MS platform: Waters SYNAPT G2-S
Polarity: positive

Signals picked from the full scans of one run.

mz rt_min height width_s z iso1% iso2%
263.199 9.35 5.4e2 13 - - -
658.360 9.37 3.0e3 6 2 69 -
663.869 9.37 2.7e3 7 2 72 -
688.360 9.37 2.4e3 5 2 77 -
680.375 9.37 2.2e3 6 2 92 -
219.990 9.37 1.1e3 7 - - -
674.333 9.37 9.4e2 6 - - -
645.393 9.37 8.8e2 4 - - -
346.132 9.37 7.8e2 9 - - -
378.140 9.37 5.8e2 22 - - -
240.887 9.37 4.7e2 10 - - -
644.334 9.39 2.8e3 6 2 64 -
636.347 9.39 2.8e3 6 2 64 -
614.333 9.39 2.7e3 6 2 61 -
622.321 9.39 2.6e3 7 2 63 -
619.844 9.39 2.6e3 6 2 61 -
641.856 9.39 2.5e3 7 2 69 -
425.373 9.39 1.4e3 5 - - -
463.329 9.39 1.2e3 6 - - -
622.878 9.39 9.0e2 5 2 96 -
587.365 9.41 2.8e3 6 2 72 -
600.308 9.41 2.4e3 6 2 55 -
592.320 9.41 2.3e3 6 2 66 -
597.830 9.41 2.2e3 6 2 74 -
565.351 9.41 1.9e3 7 2 57 -
570.308 9.41 1.9e3 7 2 63 -
575.817 9.41 1.6e3 6 2 73 -
548.293 9.41 1.6e3 7 2 80 -
578.294 9.41 1.6e3 6 2 70 -
557.345 9.41 5.5e2 5 - - -
372.165 9.41 5.2e2 35 - - -
545.817 9.43 2.7e3 7 2 62 -
523.804 9.43 2.5e3 6 2 56 -
543.339 9.43 1.8e3 6 2 54 -
556.280 9.43 1.4e3 6 - - -
521.326 9.43 1.4e3 6 2 60 -
553.803 9.43 1.2e3 6 2 64 -
531.791 9.43 1.1e3 5 - - -
526.783 9.43 1.1e3 5 - - -
1045.547 9.43 1.0e3 6 - - -
439.138 9.43 7.8e2 48 - - -
501.791 9.45 2.7e3 6 2 52 -
479.778 9.45 1.9e3 6 2 57 -
504.268 9.45 1.6e3 6 2 65 -
105.070 9.45 1.5e3 9 - - -
980.592 9.45 1.5e3 6 1 49 -
1001.524 9.45 1.4e3 5 - - -
512.256 9.45 1.3e3 5 - - -
985.548 9.45 1.3e3 6 - - -
499.313 9.45 1.3e3 6 - - -
534.268 9.45 1.3e3 6 - - -
509.778 9.45 1.2e3 5 - - -
281.172 9.45 8.9e2 9 - - -
118.066 9.45 8.5e2 13 - - -
343.131 9.45 4.4e2 27 - - -
897.495 9.47 3.0e3 7 1 47 -
913.469 9.47 2.7e3 5 1 47 24
941.522 9.47 2.2e3 6 1 44 -
936.566 9.47 2.2e3 6 1 55 -
957.495 9.47 1.9e3 6 1 49 -
482.256 9.47 1.7e3 6 - - -
457.765 9.47 1.4e3 5 2 64 -
460.243 9.47 1.4e3 5 2 50 -
477.300 9.47 9.5e2 6 - - -
105.033 9.47 9.4e2 6 - - -
468.228 9.47 9.2e2 4 - - -
490.242 9.47 9.2e2 6 2 63 -
438.230 9.47 8.3e2 5 - - -
875.513 9.47 6.2e2 4 - - -
291.193 9.47 4.4e2 20 - - -
440.153 9.47 4.0e2 21 - - -
357.261 9.48 1.8e3 5 - - -
437.139 9.48 1.6e3 51 - - -
401.287 9.48 1.2e3 4 - - -
831.488 9.48 1.1e3 6 1 79 -
641.365 9.48 1.0e3 10 - - -
445.313 9.48 8.5e2 4 - - -
335.219 9.48 8.0e2 13 - - -
345.244 9.48 5.5e2 4 - - -
686.390 9.48 5.2e2 15 - - -
221.118 9.48 4.8e2 7 - - -
373.235 9.48 4.6e2 5 - - -
743.435 9.50 2.5e3 6 1 54 -
338.266 9.50 2.3e3 4 - - -
576.411 9.50 1.9e3 4 1 35 -
329.209 9.50 1.8e3 5 - - -
787.461 9.50 1.6e3 6 1 72 -
581.365 9.50 1.6e3 4 - - -
133.065 9.50 1.5e3 5 - - -
263.237 9.50 1.5e3 13 - - -
620.436 9.50 1.5e3 4 - - -
597.339 9.50 1.1e3 9 - - -
625.391 9.50 1.0e3 4 - - -
395.239 9.50 8.9e2 8 - - -
537.339 9.52 2.4e3 4 - - -
532.384 9.52 1.9e3 5 - - -
553.312 9.52 1.4e3 5 - - -
515.357 9.52 8.4e2 6 - - -
121.065 9.52 6.8e2 5 - - -
701.419 9.52 5.2e2 4 - - -
504.175 9.52 4.1e2 23 - - -
361.234 9.54 2.7e3 4 - - -
488.358 9.54 1.9e3 7 - - -
261.043 9.54 1.8e3 4 - - -
465.262 9.54 1.6e3 5 - - -
317.208 9.54 1.5e3 6 - - -
302.072 9.54 1.3e3 5 - - -
279.052 9.54 1.3e3 4 - - -
509.286 9.54 1.2e3 5 - - -
427.305 9.54 1.1e3 4 - - -
444.332 9.54 1.1e3 7 - - -
551.321 9.54 8.6e2 6 - - -
657.390 9.54 6.2e2 4 - - -
369.181 9.54 5.5e2 8 - - -
225.127 9.54 5.2e2 6 - - -
507.295 9.55 1.1e3 5 - - -
277.215 9.55 1.0e3 18 - - -
271.154 9.55 7.6e2 6 - - -
685.391 9.55 6.4e2 8 - - -
315.180 9.55 5.9e2 7 - - -
373.216 9.55 5.2e2 7 - - -
388.139 9.55 3.4e2 18 - - -
496.305 9.58 2.3e3 7 1 43 -
523.304 9.58 2.3e3 6 - - -
463.268 9.58 1.7e3 5 - - -
452.279 9.58 1.5e3 6 1 31 -
419.242 9.58 1.1e3 5 - - -
664.462 9.58 1.1e3 10 - - -
479.278 9.58 1.0e3 6 - - -
669.419 9.58 8.0e2 8 - - -
217.159 9.58 4.7e2 18 - - -
678.397 9.58 4.4e2 39 - - -
177.164 9.60 2.8e3 5 - - -
375.215 9.60 7.9e2 12 - - -
279.192 9.60 7.4e2 18 - - -
408.253 9.60 5.9e2 5 - - -
255.232 9.60 5.2e2 13 - - -
413.208 9.61 2.3e3 4 1 30 -
397.324 9.61 1.3e3 20 1 33 -
459.328 9.61 8.6e2 16 - - -
373.271 9.61 4.6e2 12 - - -
454.373 9.61 4.2e2 9 - - -
120.965 9.61 3.6e2 14 - - -
538.314 9.61 3.5e2 11 - - -
614.332 9.61 2.8e2 9 - - -
271.226 9.63 2.3e3 5 - - -
219.990 9.63 1.3e3 6 - - -
285.167 9.63 8.6e2 4 - - -
209.190 9.63 8.1e2 13 - - -
221.986 9.63 6.8e2 9 - - -
307.224 9.63 4.5e2 10 - - -
622.319 9.63 4.4e2 12 - - -
644.493 9.63 4.2e2 14 - - -
359.105 9.63 4.1e2 19 - - -
240.887 9.63 3.6e2 9 - - -
453.159 9.63 3.4e2 12 - - -
664.372 9.63 3.2e2 8 - - -
631.893 9.63 3.2e2 10 - - -
386.399 9.65 1.6e3 4 - - -
273.184 9.65 1.4e3 4 - - -
381.083 9.65 1.3e3 4 - - -
121.029 9.65 8.6e2 11 - - -
393.319 9.65 5.2e2 9 - - -
251.200 9.65 4.1e2 6 - - -
581.835 9.65 3.5e2 10 - - -
194.118 9.65 3.4e2 13 - - -
213.165 9.65 3.1e2 13 - - -
133.086 9.65 2.9e2 10 - - -
508.383 9.67 3.9e2 6 - - -
215.180 9.67 3.8e2 8 - - -
387.250 9.67 3.3e2 10 - - -
440.142 9.67 3.1e2 4 - - -
716.443 9.68 3.7e2 10 - - -
601.369 9.68 3.7e2 11 - - -
559.822 9.68 3.6e2 9 - - -
213.147 9.68 3.5e2 8 - - -
349.182 9.68 3.3e2 9 - - -
191.143 9.70 2.8e3 5 - - -
590.400 9.70 4.9e2 7 - - -
111.969 9.70 3.9e2 13 - - -
663.869 9.70 3.8e2 12 - - -
128.962 9.70 3.7e2 12 - - -
582.341 9.70 3.6e2 13 - - -
592.876 9.70 3.5e2 5 - - -
688.520 9.70 2.9e2 8 - - -
219.211 9.70 2.6e2 5 - - -
229.158 9.73 5.1e2 24 - - -
649.448 9.73 4.4e2 9 - - -
665.425 9.73 4.2e2 13 - - -
557.343 9.73 3.8e2 11 - - -
453.166 9.73 3.7e2 8 - - -
163.111 9.73 3.5e2 9 - - -
145.981 9.73 3.4e2 8 - - -
561.397 9.74 1.4e3 8 1 35 -
235.206 9.74 7.6e2 10 - - -
605.421 9.74 6.1e2 16 - - -
621.397 9.74 6.0e2 17 - - -
244.884 9.74 3.4e2 8 - - -
626.364 9.74 3.2e2 7 - - -
313.906 9.74 2.5e2 6 - - -
